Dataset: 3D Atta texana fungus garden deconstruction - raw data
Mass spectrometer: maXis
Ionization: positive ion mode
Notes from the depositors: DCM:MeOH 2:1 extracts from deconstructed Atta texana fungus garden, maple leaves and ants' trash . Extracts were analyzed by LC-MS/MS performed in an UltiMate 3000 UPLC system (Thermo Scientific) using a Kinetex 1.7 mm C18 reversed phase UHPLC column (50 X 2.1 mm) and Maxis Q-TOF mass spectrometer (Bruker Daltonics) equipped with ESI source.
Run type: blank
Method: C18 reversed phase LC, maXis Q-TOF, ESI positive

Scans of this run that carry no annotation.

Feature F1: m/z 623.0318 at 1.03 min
dominant, over 20%: 393.971	455.988	475.993	477.989	540.006	558.017	623.032. intermediate, 5 to 20%: 289.944	331.954	351.960	353.955	413.978	415.971	457.983	541.010. minor, up to 5%: 269.936	329.957	373.964	395.967	478.985.

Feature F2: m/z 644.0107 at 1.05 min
dominant, over 20%: 602.016	644.012. intermediate, 5 to 20%: 114.090	229.035	291.943	349.199	454.925	529.800	582.025	603.018	637.978. minor, up to 5%: 204.982	271.944	284.942	351.154	538.756	620.016	622.024.

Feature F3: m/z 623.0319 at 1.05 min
dominant, over 20%: 475.994	477.989	540.006	558.017	623.032. intermediate, 5 to 20%: 289.943	331.953	351.961	393.970	413.975	415.972	455.989	457.984	541.009. minor, up to 5%: 287.949	291.939	333.950	353.957	478.988.

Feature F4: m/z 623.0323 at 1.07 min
dominant, over 20%: 393.971	455.987	475.993	477.990	540.006	558.017	623.032. intermediate, 5 to 20%: 289.943	331.954	351.961	353.955	395.969	413.977	415.973	457.983	541.008. minor, up to 5%: 269.938	287.948	333.950	478.990.

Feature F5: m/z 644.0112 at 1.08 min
dominant, over 20%: 602.029	644.011. intermediate, 5 to 20%: 250.946	270.980	275.001	279.220	292.003	309.952	353.953	367.906	493.247	498.961	518.031	620.969	637.988.

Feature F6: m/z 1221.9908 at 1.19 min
dominant, over 20%: 1222.003. intermediate, 5 to 20%: 133.984	158.965	175.031	204.063	392.725	606.972	622.056	644.013	672.286	766.250	891.881	1010.496	1057.098	1134.399.

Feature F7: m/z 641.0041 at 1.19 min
dominant, over 20%: 602.021. intermediate, 5 to 20%: 140.072	153.066	299.190	305.053	321.912	331.952	384.864	414.139	419.067	430.020	455.980	558.027	562.007	582.005	601.881	603.027.

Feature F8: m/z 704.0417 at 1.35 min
dominant, over 20%: 602.023	644.012. intermediate, 5 to 20%: 151.984	223.088	355.065	443.052	447.988	452.952	464.089	518.004	582.006	603.034	614.236	622.040	645.014	646.012	659.975	685.966. minor, up to 5%: 271.003	359.036	562.006.

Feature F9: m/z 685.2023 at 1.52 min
dominant, over 20%: 622.029. intermediate, 5 to 20%: 167.060	225.046	227.025	239.094	240.092	299.062	301.064	306.936	341.016	355.073	356.079	359.033	370.853	415.971	427.016	455.975	477.985	499.958	519.978	623.039	659.190.

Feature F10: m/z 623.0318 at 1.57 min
dominant, over 20%: 393.971	475.993	477.989	540.006	558.016	623.032. intermediate, 5 to 20%: 289.943	331.954	351.960	413.976	415.973	455.987	457.984	541.009. minor, up to 5%: 125.993	287.948	329.958	333.949	353.955	373.965	395.967	478.986.

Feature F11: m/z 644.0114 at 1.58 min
dominant, over 20%: 602.029	644.009. intermediate, 5 to 20%: 326.983	332.956	373.973	435.959	455.979	464.422	562.023	582.015	603.020	640.989. minor, up to 5%: 400.092.

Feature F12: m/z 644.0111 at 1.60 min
dominant, over 20%: 644.014. intermediate, 5 to 20%: 581.996	602.023	619.978. minor, up to 5%: 389.996	413.976	458.902	519.006	636.010.

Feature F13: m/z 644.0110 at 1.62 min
dominant, over 20%: 602.023	644.014. intermediate, 5 to 20%: 379.246	454.005. minor, up to 5%: 243.916	297.035	305.138	416.970	582.042	603.033	639.963.

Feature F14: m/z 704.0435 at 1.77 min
dominant, over 20%: 644.008. intermediate, 5 to 20%: 311.045	327.018	355.070	360.031	361.040	421.207	429.119	460.850	517.997	562.002	582.013	602.021	645.030.

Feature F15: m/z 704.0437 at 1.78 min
dominant, over 20%: 602.022	644.012	645.013. intermediate, 5 to 20%: 248.811	264.031	345.001	355.979	438.053	439.171	459.068	498.002. minor, up to 5%: 193.089	237.032	273.082	385.131	398.046	398.996	522.928	604.706	622.034	685.987.

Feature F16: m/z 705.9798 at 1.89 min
dominant, over 20%: 602.027	622.026	644.010	645.018	705.984. intermediate, 5 to 20%: 183.953	184.035	215.931	297.124	328.996	357.068	376.083	385.952	397.059	397.884	529.963	562.015	582.016	623.028	665.978	678.001	685.977.

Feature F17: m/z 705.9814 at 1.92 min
dominant, over 20%: 602.016	622.034	644.011	645.014	705.983. intermediate, 5 to 20%: 226.072	438.110	554.018	603.026	685.965	693.148	703.997. minor, up to 5%: 231.050	300.064	325.055	514.798	601.916	625.160	646.012.

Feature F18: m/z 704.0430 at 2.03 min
dominant, over 20%: 602.024	644.009. intermediate, 5 to 20%: 185.037	224.064	287.006	289.001	301.055	311.968	392.835	436.898	448.950	518.473	523.011	538.012	581.969	582.009	591.970	622.036	624.822	645.020	650.348	685.990.

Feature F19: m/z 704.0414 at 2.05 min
dominant, over 20%: 602.016	644.009. intermediate, 5 to 20%: 154.010	188.008	204.056	297.137	311.937	355.072	361.025	382.966	422.050	517.996	622.028	645.031	675.974	685.982.

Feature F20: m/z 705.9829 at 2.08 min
dominant, over 20%: 602.025	644.011	705.982. intermediate, 5 to 20%: 392.117	408.911	421.076	424.077	475.828	495.864	533.024	581.993	622.027	623.027	703.993. minor, up to 5%: 158.990	165.039	229.011	580.459	645.012	686.007.

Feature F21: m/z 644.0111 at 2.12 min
dominant, over 20%: 602.019	644.013. intermediate, 5 to 20%: 205.042	298.906	307.990	308.888	312.967	323.153	349.004	353.999	356.211	388.928	393.967	409.989	425.990	426.226	455.995	582.003	619.958	622.026. minor, up to 5%: 372.964	382.065.

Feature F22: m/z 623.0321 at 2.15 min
dominant, over 20%: 393.971	455.987	477.989	540.006	558.017	623.032. intermediate, 5 to 20%: 289.944	331.955	351.960	413.978	415.973	457.983	475.994	541.010. minor, up to 5%: 287.948	333.952	353.954	373.965	478.987.

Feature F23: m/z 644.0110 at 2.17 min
dominant, over 20%: 602.024	644.014. intermediate, 5 to 20%: 97.101	266.044	284.865	339.043	460.986	501.969	533.990	550.031	582.017	603.023	622.035.

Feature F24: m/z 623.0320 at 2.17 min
dominant, over 20%: 475.993	477.989	540.006	558.017	623.032. intermediate, 5 to 20%: 289.943	331.953	351.959	393.971	413.977	415.973	455.987	457.985	541.010. minor, up to 5%: 290.926	353.954	395.965	478.987	559.020.

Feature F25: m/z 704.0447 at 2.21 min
dominant, over 20%: 602.020	644.013. intermediate, 5 to 20%: 320.974	622.023	645.018	646.010	657.981. minor, up to 5%: 314.813	426.973	508.202	574.216	575.032	686.811.

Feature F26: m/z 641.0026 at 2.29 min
dominant, over 20%: 602.021	603.033. intermediate, 5 to 20%: 332.005	333.147	355.183	396.096	413.954	416.097	622.030.

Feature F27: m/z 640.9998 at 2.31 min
dominant, over 20%: 582.025	602.027	603.032. intermediate, 5 to 20%: 253.052	312.856	352.926	363.184	378.225	384.052	438.869	451.910	475.916	492.756	494.907	518.009	553.966	562.026	630.990.

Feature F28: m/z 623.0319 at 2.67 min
dominant, over 20%: 393.971	475.993	477.989	540.006	558.017	623.032. intermediate, 5 to 20%: 289.945	331.955	351.961	353.954	413.977	415.974	455.989	457.982	541.008	559.020. minor, up to 5%: 269.936	287.947	291.939	333.949	478.987.

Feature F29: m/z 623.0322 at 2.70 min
dominant, over 20%: 393.970	455.987	475.994	477.990	540.006	558.017	623.031. intermediate, 5 to 20%: 289.944	291.939	331.953	351.960	353.957	413.977	415.971	457.983	541.008. minor, up to 5%: 269.936	287.947	290.928	333.949	395.968	478.991.

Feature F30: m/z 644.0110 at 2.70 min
dominant, over 20%: 602.023	644.015. intermediate, 5 to 20%: 127.107	225.107	269.940	272.934	289.992	293.106	318.991	365.027	388.997	400.012	445.961	457.084	539.990	582.000	603.037	637.981.

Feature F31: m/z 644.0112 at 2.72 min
dominant, over 20%: 602.028	644.011. intermediate, 5 to 20%: 191.033	364.203	371.964	406.999	459.029	581.991	582.023	603.026	619.941. minor, up to 5%: 125.992	195.061	398.969	507.297	641.011.

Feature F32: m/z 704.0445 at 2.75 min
dominant, over 20%: 644.012. intermediate, 5 to 20%: 197.100	201.003	225.044	279.125	287.063	312.979	341.986	387.091	488.922	497.947	563.139	602.040	645.028	646.009	646.182	659.974. minor, up to 5%: 359.090	363.125	474.200.

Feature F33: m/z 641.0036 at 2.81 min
dominant, over 20%: 602.026	603.026. intermediate, 5 to 20%: 125.056	142.088	183.953	233.968	294.090	317.187	321.131	327.074	385.244	396.215	471.038	508.995	511.426	539.995	637.999.

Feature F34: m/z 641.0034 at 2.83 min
dominant, over 20%: 602.024. intermediate, 5 to 20%: 239.102	248.983	285.082	314.990	338.012	396.108	397.049	413.213	425.075	434.962	438.910	472.237	541.024	575.999	603.061	622.041	631.545	641.011.

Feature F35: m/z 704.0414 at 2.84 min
dominant, over 20%: 644.015. intermediate, 5 to 20%: 150.050	267.105	281.128	299.067	359.027	392.953	428.220	428.797	490.125	511.934	515.965	582.007	602.013	607.920	645.004	646.034	659.957. minor, up to 5%: 251.079	410.855	435.969	477.154.

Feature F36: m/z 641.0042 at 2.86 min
dominant, over 20%: 602.029. intermediate, 5 to 20%: 203.098	226.116	241.080	244.142	304.166	309.033	338.059	355.167	395.867	411.150	423.179	454.242	455.994	472.231	473.257	518.000	524.966	541.999	603.028	622.031	640.999.

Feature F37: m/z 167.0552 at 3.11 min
dominant, over 20%: 103.058	115.004	120.080	124.092	133.012	138.093	151.027	167.052. intermediate, 5 to 20%: 152.027	156.997.

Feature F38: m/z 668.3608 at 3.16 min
dominant, over 20%: 212.104	229.156	622.027. intermediate, 5 to 20%: 167.075	183.147	184.105	187.024	201.124	208.024	230.162	274.904	277.213	286.834	303.027	331.964	342.991	343.194	412.189	441.245	587.238	602.019	623.037.

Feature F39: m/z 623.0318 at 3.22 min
dominant, over 20%: 393.971	455.988	475.994	477.990	540.006	558.017	623.032. intermediate, 5 to 20%: 289.943	331.954	351.960	413.977	415.972	457.982	541.010. minor, up to 5%: 287.947	290.928	333.949	353.958	373.964	395.967.

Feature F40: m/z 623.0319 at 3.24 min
dominant, over 20%: 393.970	475.994	477.989	540.006	558.017	623.031. intermediate, 5 to 20%: 289.943	331.955	351.960	353.956	413.976	415.973	455.989	457.986	541.009. minor, up to 5%: 269.938	287.948	290.927	478.986.

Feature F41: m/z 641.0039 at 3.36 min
dominant, over 20%: 602.031	641.012. intermediate, 5 to 20%: 176.063	258.017	334.958	346.960	370.059	381.194	389.344	396.018	438.010	455.992	477.985	480.485	492.916	495.140	512.070	518.072	583.054.

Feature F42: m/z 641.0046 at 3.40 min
dominant, over 20%: 602.016	641.006. intermediate, 5 to 20%: 167.981	244.911	355.049	358.946	394.880	395.966	413.283	435.972	436.123	517.999	540.009	562.007	582.022	603.036	622.023.

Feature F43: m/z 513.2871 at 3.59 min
dominant, over 20%: 245.114	342.181	455.268. intermediate, 5 to 20%: 120.081	167.116	171.151	172.155	181.094	195.115	199.146	217.134	246.111	358.212	427.259	472.288. minor, up to 5%: 127.086	155.153	185.054	284.151	325.045	454.223.

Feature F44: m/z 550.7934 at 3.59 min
dominant, over 20%: 136.077	230.113	365.219. intermediate, 5 to 20%: 155.083	158.023	159.085	183.146	213.085	217.136	218.137	231.119	235.152	245.123	252.134	263.141	284.957	325.223	337.221	360.188	386.965	400.197	467.262.

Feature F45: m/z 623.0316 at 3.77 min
dominant, over 20%: 393.970	455.988	475.994	477.989	540.006	558.017	623.032. intermediate, 5 to 20%: 289.943	331.954	351.959	413.976	415.973	457.981	541.008. minor, up to 5%: 287.947	290.928	329.958	333.950	353.955	395.968	478.990	559.018.

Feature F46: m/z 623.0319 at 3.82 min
dominant, over 20%: 393.970	455.988	475.993	477.990	540.006	558.016	623.031. intermediate, 5 to 20%: 289.945	331.955	351.962	413.976	415.973	457.983	541.010. minor, up to 5%: 269.939	290.928	291.940	329.957	353.955	478.989	559.020.

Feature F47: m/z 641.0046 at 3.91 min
dominant, over 20%: 602.025	641.008. intermediate, 5 to 20%: 181.087	266.027	279.207	287.119	361.074	411.085	556.023	573.115	587.072	596.919	603.019	621.035	637.977.

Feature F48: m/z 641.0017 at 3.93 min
dominant, over 20%: 602.027	641.000. intermediate, 5 to 20%: 162.056	169.957	197.078	231.123	275.165	286.994	287.015	292.901	311.109	330.931	447.109	478.004	480.113	512.971	558.925	582.012	622.031.

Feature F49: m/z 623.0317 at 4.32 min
dominant, over 20%: 393.970	475.994	477.989	540.006	558.017	623.032. intermediate, 5 to 20%: 289.943	331.953	351.959	413.976	415.973	455.987	457.983	541.009. minor, up to 5%: 269.936	353.954	395.967	559.019.

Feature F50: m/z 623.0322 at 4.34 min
dominant, over 20%: 393.970	455.988	475.994	477.989	540.006	558.017	623.032. intermediate, 5 to 20%: 289.943	331.954	351.961	413.978	415.973	457.981	478.991	541.010. minor, up to 5%: 290.929	291.939	333.951	373.965	391.975	395.967.

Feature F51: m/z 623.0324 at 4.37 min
dominant, over 20%: 393.971	455.987	475.994	477.989	540.006	558.016	623.031. intermediate, 5 to 20%: 289.943	331.954	351.961	395.968	413.976	415.972	457.983	541.008. minor, up to 5%: 269.936	291.939	329.958	353.956	478.989.

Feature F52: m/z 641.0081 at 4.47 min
dominant, over 20%: 602.023. intermediate, 5 to 20%: 151.008	249.090	252.087	401.978	456.002	499.005	517.980	552.175.

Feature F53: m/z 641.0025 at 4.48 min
dominant, over 20%: 602.019	603.023. intermediate, 5 to 20%: 139.078	153.012	177.089	188.124	201.049	205.915	230.116	233.025	387.030	397.182	423.928	425.180	454.917	482.235	502.859	604.028	639.358.

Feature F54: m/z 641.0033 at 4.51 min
dominant, over 20%: 175.035	502.866	525.088	602.020. intermediate, 5 to 20%: 133.970	190.962	205.118	294.138	337.207	371.175	400.023	405.928	416.967	536.987	543.004.

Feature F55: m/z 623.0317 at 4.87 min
dominant, over 20%: 393.970	455.988	475.994	477.990	540.006	558.016	623.031. intermediate, 5 to 20%: 289.945	331.953	351.961	373.965	413.977	415.974	457.982	541.010. minor, up to 5%: 287.949	353.955	395.966	478.988	559.018.

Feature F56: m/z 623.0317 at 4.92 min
dominant, over 20%: 475.993	477.988	540.007	558.016	623.032. intermediate, 5 to 20%: 289.944	331.954	351.961	393.972	413.976	415.973	455.987	457.984	541.010. minor, up to 5%: 291.939	395.968	478.992.

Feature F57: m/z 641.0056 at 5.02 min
dominant, over 20%: 126.979	252.957	257.070	280.192	383.008	429.024	505.993	518.947	571.313	602.025. intermediate, 5 to 20%: 516.974.

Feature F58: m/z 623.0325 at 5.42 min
dominant, over 20%: 393.970	475.993	477.989	540.006	558.017	623.032. intermediate, 5 to 20%: 289.943	331.954	351.961	353.956	413.976	415.972	455.988	457.984	541.009. minor, up to 5%: 269.938	287.947	290.928	329.958	373.965	478.990.

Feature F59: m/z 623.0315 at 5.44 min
dominant, over 20%: 393.970	475.994	477.989	540.006	558.017	623.032. intermediate, 5 to 20%: 289.942	331.954	351.962	413.976	415.974	455.987	457.984	478.988	541.009. minor, up to 5%: 269.936	287.948	290.928	353.955	373.964	395.967.

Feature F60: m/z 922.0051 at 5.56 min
dominant, over 20%: 922.010. intermediate, 5 to 20%: 125.035	179.044	184.064	193.099	441.178	471.040	677.987	788.084	841.957	864.997.

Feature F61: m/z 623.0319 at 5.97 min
dominant, over 20%: 393.971	455.986	475.993	477.990	540.006	558.017	623.032. intermediate, 5 to 20%: 289.944	331.953	351.960	353.953	373.963	413.977	415.972	457.984	541.008. minor, up to 5%: 125.991	269.939	290.929	291.939	395.964	478.984.

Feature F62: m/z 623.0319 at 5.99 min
dominant, over 20%: 393.971	455.987	475.995	477.989	540.007	558.016	623.031. intermediate, 5 to 20%: 269.936	289.943	329.958	331.954	351.959	353.957	413.978	415.972	457.983	478.985	541.010. minor, up to 5%: 287.948	290.930.

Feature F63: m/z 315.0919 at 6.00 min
dominant, over 20%: 225.044	226.039	266.999	283.031	284.027	299.062	300.060. intermediate, 5 to 20%: 95.088	101.064	105.034	107.089	149.046	174.904	203.034	207.036	230.874	248.991	265.020	267.998	268.998	281.053	285.026.
